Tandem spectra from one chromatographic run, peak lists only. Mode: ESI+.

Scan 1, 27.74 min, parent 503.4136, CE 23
489.4179 | 28 / 416.0373 | 50 / 415.0367 | 51 / 359.0302 | 28 / 309.6926 | 30 / 299.0614 | 100 / 281.0512 | 49 / 239.0956 | 36 / 190.2081 | 25 / 167.0556 | 38 / 149.0445 | 38

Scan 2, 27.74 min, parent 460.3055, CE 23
430.6955 | 100 / 424.7766 | 87 / 101.0950 | 94 / 75.9402 | 85

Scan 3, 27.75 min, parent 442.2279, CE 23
442.2278 | 100 / 409.7755 | 4 / 388.4504 | 4

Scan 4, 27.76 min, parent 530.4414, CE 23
319.7450 | 83 / 312.9817 | 100 / 274.0052 | 99 / 179.1156 | 96 / 151.9240 | 89 / 111.8787 | 93 / 105.8713 | 93 / 79.0139 | 90 / 57.9245 | 89

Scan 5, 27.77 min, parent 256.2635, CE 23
256.2632 | 100

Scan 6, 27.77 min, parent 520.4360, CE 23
300.0645 | 100 / 264.7241 | 90 / 76.4629 | 88

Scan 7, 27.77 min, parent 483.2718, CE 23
467.3563 | 94 / 379.0552 | 72 / 365.8433 | 73 / 310.2176 | 71 / 185.8487 | 80 / 123.0255 | 76 / 117.0312 | 84 / 76.9384 | 71 / 69.0825 | 100 / 63.0516 | 76

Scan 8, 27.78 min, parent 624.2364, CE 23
246.0112 | 98 / 175.2170 | 100 / 143.8646 | 93 / 127.8849 | 93 / 99.9604 | 98 / 88.9775 | 98

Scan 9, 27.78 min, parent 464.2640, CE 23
316.7616 | 98 / 310.5582 | 98 / 310.5333 | 87 / 176.4381 | 85 / 162.6114 | 88 / 105.8193 | 100 / 71.9675 | 90 / 70.1696 | 97 / 60.7114 | 81

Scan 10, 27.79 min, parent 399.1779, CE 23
399.1777 | 100 / 381.3554 | 1 / 273.9152 | 1 / 160.0696 | 1 / 134.1173 | 1 / 116.1069 | 1

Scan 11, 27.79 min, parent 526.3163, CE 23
491.8422 | 71 / 418.0289 | 78 / 327.2014 | 100 / 214.0543 | 82 / 83.9730 | 76 / 78.9897 | 75

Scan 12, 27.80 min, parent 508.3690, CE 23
508.3683 | 100 / 474.6703 | 4 / 154.0871 | 5 / 154.0580 | 4

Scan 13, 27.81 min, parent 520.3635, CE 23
375.5793 | 87 / 262.5686 | 83 / 175.5286 | 87 / 171.8297 | 90 / 132.2927 | 96 / 131.1151 | 94 / 108.7217 | 100 / 84.6021 | 82 / 84.1818 | 81 / 63.5507 | 83

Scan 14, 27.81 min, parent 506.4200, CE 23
371.2072 | 51 / 363.0776 | 58 / 214.9518 | 57 / 210.7706 | 48 / 202.0889 | 100

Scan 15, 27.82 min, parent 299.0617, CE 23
293.3450 | 31 / 252.8763 | 32 / 225.1274 | 100 / 196.1887 | 27 / 153.1755 | 26

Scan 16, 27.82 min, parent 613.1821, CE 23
584.9536 | 44 / 399.4430 | 36 / 358.0674 | 86 / 357.0675 | 100 / 356.0692 | 79 / 355.0698 | 75 / 244.8847 | 40 / 133.9769 | 38 / 123.0851 | 33

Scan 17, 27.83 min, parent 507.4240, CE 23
113.9289 | 90 / 106.0474 | 97 / 102.9669 | 97 / 76.8886 | 100

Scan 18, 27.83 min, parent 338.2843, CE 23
338.2845 | 100 / 321.3157 | 64 / 304.3573 | 9 / 303.3035 | 37 / 299.1817 | 9 / 246.1990 | 9 / 240.2326 | 8 / 127.8981 | 8

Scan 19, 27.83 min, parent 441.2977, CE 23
441.2970 | 100 / 423.7642 | 1

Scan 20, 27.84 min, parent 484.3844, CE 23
362.1705 | 100 / 313.3719 | 93 / 161.0356 | 100 / 122.0594 | 99 / 71.8916 | 93

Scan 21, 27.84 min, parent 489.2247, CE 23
489.2256 | 100 / 433.2514 | 5 / 418.9983 | 4 / 400.9877 | 4 / 377.1888 | 3 / 349.9349 | 3 / 219.7690 | 4 / 208.1033 | 3 / 187.0190 | 3 / 59.9306 | 3 / 59.0014 | 3 / 56.9269 | 3

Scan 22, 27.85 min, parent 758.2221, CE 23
758.2187 | 4 / 625.5123 | 4 / 503.1079 | 45 / 429.0884 | 53 / 415.0361 | 38 / 359.0283 | 30 / 355.0697 | 40 / 341.0173 | 6 / 299.0615 | 100 / 295.1042 | 7 / 281.0507 | 29 / 239.0949 | 15 / 231.8719 | 4 / 225.0425 | 9 / 221.0844 | 12 / 184.0735 | 4 / 167.0555 | 8 / 149.0450 | 9

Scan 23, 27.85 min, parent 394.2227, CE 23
237.2790 | 100 / 180.9929 | 100 / 165.9392 | 98

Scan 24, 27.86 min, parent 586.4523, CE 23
510.3744 | 81 / 321.9356 | 66 / 106.8849 | 73 / 89.0597 | 100

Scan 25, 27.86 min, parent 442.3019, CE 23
442.3003 | 100 / 374.9106 | 8 / 162.1454 | 6 / 106.1404 | 7

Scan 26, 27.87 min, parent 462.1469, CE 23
427.9113 | 90 / 381.1499 | 89 / 361.0118 | 99 / 291.7034 | 100

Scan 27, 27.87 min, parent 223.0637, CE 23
223.0638 | 100 / 64.9717 | 14 / 62.9444 | 21

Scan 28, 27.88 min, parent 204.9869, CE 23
204.9869 | 100 / 64.0906 | 10 / 48.0132 | 12

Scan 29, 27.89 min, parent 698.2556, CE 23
369.1205 | 48 / 321.0697 | 32 / 295.1030 | 100 / 239.0954 | 53 / 223.9054 | 31 / 221.0841 | 39 / 110.0221 | 38 / 94.9620 | 28 / 83.0778 | 29 / 80.9478 | 42

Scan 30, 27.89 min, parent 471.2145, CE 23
471.2136 | 100 / 237.1342 | 14 / 145.6707 | 10 / 139.5956 | 10 / 99.7504 | 12 / 88.9144 | 12 / 57.4689 | 11 / 53.5439 | 11 / 52.8769 | 13

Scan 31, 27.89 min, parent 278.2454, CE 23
278.2462 | 100 / 207.8495 | 43 / 76.9343 | 46

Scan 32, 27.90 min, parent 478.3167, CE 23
373.1514 | 85 / 247.8492 | 93 / 202.9654 | 100 / 116.9101 | 81 / 81.0970 | 90

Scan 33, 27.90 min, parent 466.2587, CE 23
206.0693 | 87 / 160.8750 | 76 / 159.0443 | 100 / 129.1454 | 82 / 93.0896 | 89 / 64.9336 | 72

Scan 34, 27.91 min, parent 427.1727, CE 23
427.1717 | 100 / 387.0612 | 8 / 276.7291 | 7 / 272.9108 | 7 / 236.0715 | 9 / 203.8829 | 7 / 75.0747 | 7 / 74.0699 | 8 / 53.0426 | 7

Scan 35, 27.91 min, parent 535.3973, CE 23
535.3952 | 100 / 527.2137 | 14 / 503.1072 | 17 / 299.0616 | 30 / 289.0740 | 13 / 273.8288 | 15 / 213.8796 | 13 / 188.7897 | 14 / 81.9696 | 14 / 77.8817 | 11 / 68.0489 | 12

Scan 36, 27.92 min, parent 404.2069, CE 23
377.9109 | 76 / 351.3624 | 76 / 202.0659 | 100 / 188.1708 | 77 / 147.0548 | 76 / 138.9354 | 71 / 138.9167 | 81 / 133.9794 | 80 / 119.0247 | 73 / 116.9350 | 71

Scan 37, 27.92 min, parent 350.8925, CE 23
256.0984 | 50 / 139.0389 | 63 / 90.9765 | 100 / 85.0918 | 58 / 64.9478 | 49 / 61.9135 | 47

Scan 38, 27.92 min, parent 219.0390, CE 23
219.2103 | 13 / 219.1744 | 41 / 219.1377 | 27 / 219.0383 | 100

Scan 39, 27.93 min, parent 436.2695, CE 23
202.0889 | 98 / 132.1604 | 60 / 121.9106 | 57 / 88.9784 | 100 / 70.0039 | 51 / 65.9672 | 55

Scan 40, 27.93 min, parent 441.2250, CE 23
441.2244 | 100 / 137.9620 | 2 / 63.9589 | 2

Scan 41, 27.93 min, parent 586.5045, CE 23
343.2885 | 66 / 309.7131 | 61 / 306.9151 | 65 / 202.0889 | 100 / 164.2103 | 61 / 110.1289 | 57 / 100.0044 | 71 / 64.0146 | 60

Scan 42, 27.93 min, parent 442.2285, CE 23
442.2267 | 100 / 424.1774 | 11 / 98.8808 | 9 / 64.9696 | 8

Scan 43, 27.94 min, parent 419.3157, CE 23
273.9449 | 92 / 183.9738 | 100 / 162.9593 | 84 / 146.0999 | 90

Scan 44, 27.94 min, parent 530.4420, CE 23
210.0145 | 98 / 155.2002 | 99 / 121.1109 | 100 / 86.0580 | 82

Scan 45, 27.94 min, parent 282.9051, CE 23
181.0510 | 90 / 155.1619 | 97 / 147.0657 | 100 / 84.8914 | 88

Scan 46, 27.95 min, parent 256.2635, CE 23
256.2632 | 100

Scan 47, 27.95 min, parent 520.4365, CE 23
498.1309 | 87 / 197.9592 | 94 / 176.8300 | 88 / 107.8611 | 100

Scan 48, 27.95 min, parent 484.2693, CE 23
484.2751 | 100 / 467.3567 | 26 / 466.2227 | 26 / 401.8204 | 31 / 292.2667 | 27 / 215.1261 | 33 / 191.9372 | 29 / 96.9955 | 32 / 70.0499 | 27 / 58.0169 | 27

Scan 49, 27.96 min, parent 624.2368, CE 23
601.7874 | 73 / 465.2928 | 90 / 437.3864 | 69 / 395.2174 | 73 / 295.1054 | 100 / 261.2529 | 72 / 184.0687 | 80 / 130.0139 | 72 / 88.9777 | 79

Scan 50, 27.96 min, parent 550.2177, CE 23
540.5468 | 91 / 478.4061 | 83 / 296.9994 | 90 / 109.6278 | 92 / 85.2939 | 89 / 82.7010 | 80 / 67.4268 | 100 / 66.7736 | 90

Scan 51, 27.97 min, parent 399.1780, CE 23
399.1777 | 100 / 388.3369 | 1 / 377.9244 | 1 / 332.1568 | 1 / 121.0328 | 1 / 67.0335 | 1

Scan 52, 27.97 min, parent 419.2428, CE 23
278.9538 | 57 / 202.0656 | 100 / 118.1129 | 55 / 71.0593 | 60 / 51.9597 | 63

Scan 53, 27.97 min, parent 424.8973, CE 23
397.3318 | 100 / 298.1995 | 91 / 293.7732 | 88 / 270.1443 | 88 / 269.9284 | 84 / 119.9719 | 91 / 74.9199 | 84

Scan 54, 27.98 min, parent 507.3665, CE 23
507.3631 | 100 / 504.2623 | 13 / 438.2711 | 14 / 397.1977 | 16 / 336.9747 | 12 / 275.6963 | 14 / 257.8383 | 15 / 222.2510 | 12 / 153.1389 | 13 / 72.9999 | 12 / 56.9813 | 14

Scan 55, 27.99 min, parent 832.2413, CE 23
743.5174 | 9 / 696.8247 | 9 / 503.1062 | 10 / 415.0369 | 19 / 359.0290 | 17 / 355.0701 | 100 / 314.7311 | 10 / 299.0615 | 46 / 281.0525 | 11 / 276.3034 | 8 / 250.7290 | 10 / 239.0957 | 14 / 221.0847 | 12 / 168.8160 | 9 / 131.9614 | 8 / 107.9674 | 9

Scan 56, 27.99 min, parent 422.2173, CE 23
310.9557 | 100 / 146.0194 | 85 / 141.1830 | 92 / 68.9940 | 97

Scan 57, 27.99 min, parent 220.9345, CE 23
216.0537 | 24 / 185.9362 | 20 / 90.9766 | 100

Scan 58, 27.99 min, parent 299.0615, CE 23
299.0621 | 100 / 202.1579 | 42 / 198.9460 | 40 / 124.1103 | 43 / 123.8832 | 39

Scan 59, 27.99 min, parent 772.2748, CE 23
706.0629 | 59 / 360.1265 | 58 / 296.6845 | 56 / 239.0946 | 100 / 208.2325 | 50 / 159.7977 | 57 / 156.0383 | 59 / 152.8202 | 48 / 126.9911 | 58

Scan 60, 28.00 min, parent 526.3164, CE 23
509.5566 | 83 / 499.7149 | 100 / 463.4618 | 89 / 212.2147 | 84 / 175.8457 | 90 / 95.1104 | 83 / 84.0845 | 85 / 72.9896 | 83 / 59.8958 | 86

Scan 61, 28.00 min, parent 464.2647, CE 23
423.9438 | 99 / 350.9469 | 83 / 269.9778 | 98 / 151.9059 | 100 / 141.9418 | 85 / 135.0715 | 87 / 54.9186 | 90 / 50.9655 | 92

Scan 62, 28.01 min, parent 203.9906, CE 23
203.9910 | 100 / 174.1098 | 14 / 130.9276 | 13 / 59.0874 | 15

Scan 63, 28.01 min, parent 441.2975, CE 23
441.2967 | 100 / 227.2222 | 7 / 97.1231 | 7 / 84.8965 | 8

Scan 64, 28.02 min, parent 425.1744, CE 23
425.1732 | 100 / 364.2580 | 20 / 315.0340 | 20 / 274.9327 | 18 / 129.9296 | 19 / 119.0562 | 19 / 116.0175 | 20 / 114.0650 | 20 / 111.1092 | 19 / 101.0548 | 18 / 61.9317 | 18

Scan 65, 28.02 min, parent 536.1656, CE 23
518.0583 | 24 / 417.7558 | 23 / 415.0364 | 45 / 299.0620 | 100 / 281.0517 | 30 / 226.8958 | 24 / 206.9400 | 26 / 203.0703 | 23 / 76.9750 | 28

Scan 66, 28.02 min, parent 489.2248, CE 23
489.2248 | 100 / 342.1709 | 6 / 295.1858 | 5 / 209.8895 | 6 / 83.9111 | 5

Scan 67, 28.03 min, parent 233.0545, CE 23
233.0545 | 100 / 88.9781 | 16 / 80.8997 | 9 / 78.8896 | 10 / 53.9750 | 11

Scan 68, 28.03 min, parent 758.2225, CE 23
624.7685 | 5 / 504.1129 | 5 / 503.1075 | 56 / 429.0888 | 61 / 415.0367 | 38 / 369.1222 | 5 / 359.0285 | 36 / 355.0697 | 45 / 341.0187 | 16 / 299.0616 | 100 / 295.1041 | 8 / 281.0511 | 30 / 239.0954 | 22 / 225.0430 | 10 / 221.0846 | 7 / 149.0452 | 5 / 122.9644 | 4 / 80.9480 | 6

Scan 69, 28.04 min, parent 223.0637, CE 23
223.0638 | 100 / 173.1895 | 15 / 162.1985 | 16 / 137.0961 | 21 / 86.0992 | 17 / 53.0100 | 16

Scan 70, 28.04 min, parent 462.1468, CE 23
220.5818 | 93 / 216.5719 | 82 / 198.3292 | 82 / 126.8582 | 90 / 124.1529 | 100 / 88.1456 | 87 / 73.7385 | 82 / 69.1603 | 86 / 66.6051 | 97

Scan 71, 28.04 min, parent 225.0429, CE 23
225.0430 | 100 / 173.7908 | 28 / 94.9335 | 26

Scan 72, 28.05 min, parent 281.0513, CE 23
281.0513 | 100 / 202.0657 | 78 / 94.9465 | 44 / 65.0495 | 49

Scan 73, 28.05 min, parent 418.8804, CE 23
275.7724 | 76 / 193.8665 | 72 / 149.3763 | 68 / 133.7823 | 71 / 119.2619 | 68 / 109.1318 | 65 / 101.8365 | 67 / 99.4627 | 73 / 86.2385 | 73 / 62.6252 | 78 / 55.5653 | 100 / 55.3390 | 77

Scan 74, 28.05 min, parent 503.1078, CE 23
415.0364 | 99 / 299.0616 | 100 / 294.9759 | 30 / 281.0519 | 61 / 175.9214 | 30 / 167.0555 | 30 / 114.0677 | 30 / 98.9808 | 28 / 93.9567 | 31 / 92.9572 | 28

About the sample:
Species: Homo sapiens
MS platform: Thermo Orbitrap Exploris 240
Preparation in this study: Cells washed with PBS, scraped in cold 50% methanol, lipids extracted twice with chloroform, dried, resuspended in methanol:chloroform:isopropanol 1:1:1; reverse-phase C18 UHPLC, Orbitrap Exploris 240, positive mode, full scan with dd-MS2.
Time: 24 hours post infection
Treatment: mock infection
Strain: HFF-hTERT fibroblasts
Material: cultured fibroblast cells
Sample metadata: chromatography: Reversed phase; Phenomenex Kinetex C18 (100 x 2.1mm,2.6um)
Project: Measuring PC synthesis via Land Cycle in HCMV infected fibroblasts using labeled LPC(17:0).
